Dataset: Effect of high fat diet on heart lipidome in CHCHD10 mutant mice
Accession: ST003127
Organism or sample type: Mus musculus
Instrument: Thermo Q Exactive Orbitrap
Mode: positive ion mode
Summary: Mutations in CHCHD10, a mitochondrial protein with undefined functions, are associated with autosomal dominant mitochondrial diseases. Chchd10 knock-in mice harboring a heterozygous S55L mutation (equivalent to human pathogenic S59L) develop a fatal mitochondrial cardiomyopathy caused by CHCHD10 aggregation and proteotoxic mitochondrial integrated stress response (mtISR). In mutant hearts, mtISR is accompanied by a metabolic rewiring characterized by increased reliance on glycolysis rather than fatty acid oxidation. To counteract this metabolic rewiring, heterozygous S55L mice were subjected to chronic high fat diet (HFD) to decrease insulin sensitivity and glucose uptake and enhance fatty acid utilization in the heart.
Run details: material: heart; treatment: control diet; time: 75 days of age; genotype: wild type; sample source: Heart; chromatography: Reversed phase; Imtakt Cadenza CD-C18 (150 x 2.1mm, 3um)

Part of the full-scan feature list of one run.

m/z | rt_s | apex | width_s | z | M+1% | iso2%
896.5331 | 977 | 9.6e5 | 8 | - | - | -
388.3419 | 977 | 6.5e5 | 8 | - | - | -
744.4930 | 978 | 1.5e6 | 8 | 1 | 48 | -
802.5387 | 978 | 5.2e5 | 9 | - | - | -
904.5876 | 979 | 1.3e6 | 17 | - | - | -
777.0551 | 979 | 7.9e5 | 6 | - | - | -
817.5556 | 979 | 6.2e5 | 12 | - | - | -
742.5300 | 980 | 2.7e6 | 20 | 1 | 38 | -
522.5974 | 980 | 1.5e6 | 13 | 1 | 38 | -
780.5490 | 980 | 1.4e6 | 14 | 1 | 59 | -
880.5807 | 980 | 1.4e6 | 9 | 1 | 74 | -
805.5929 | 980 | 9.8e5 | 13 | - | - | -
391.2838 | 980 | 7.6e5 | 10 | - | - | -
551.5032 | 980 | 4.1e5 | 8 | - | - | -
804.5899 | 984 | 1.1e6 | 13 | - | - | -
704.4948 | 984 | 7.5e5 | 7 | - | - | -
819.6085 | 984 | 4.8e5 | 6 | - | - | -
874.4941 | 985 | 2.3e6 | 8 | 1 | 52 | -
880.5060 | 985 | 9.7e5 | 8 | - | - | -
578.5211 | 986 | 9.1e5 | 12 | - | - | -
770.5085 | 986 | 5.4e5 | 7 | - | - | -
752.5570 | 987 | 2.0e6 | 9 | - | - | -
862.5569 | 987 | 1.5e6 | 12 | - | - | -
532.4107 | 987 | 1.1e6 | 6 | - | - | -
752.5208 | 987 | 1.0e6 | 10 | - | - | -
937.6651 | 987 | 8.6e5 | 9 | - | - | -
740.5560 | 987 | 4.7e5 | 6 | - | - | -
766.5726 | 989 | 3.7e6 | 10 | 1 | 68 | -
760.6248 | 989 | 2.0e6 | 8 | 1 | 45 | -
746.5136 | 990 | 3.2e6 | 11 | 1 | 49 | -
754.5334 | 990 | 2.8e6 | 10 | 1 | 38 | -
864.5684 | 990 | 9.3e5 | 8 | - | - | -
820.5221 | 991 | 4.5e6 | 11 | 1 | 49 | -
577.5182 | 991 | 2.7e6 | 15 | - | - | -
478.4617 | 992 | 1.2e6 | 9 | - | - | -
850.5584 | 995 | 3.3e6 | 14 | 1 | 52 | -
808.6849 | 1000 | 4.3e6 | 9 | - | - | -
645.5443 | 1000 | 2.2e6 | 5 | - | - | -
341.3046 | 1002 | 3.0e6 | 11 | - | - | -
583.3235 | 1002 | 1.7e6 | 6 | - | - | -
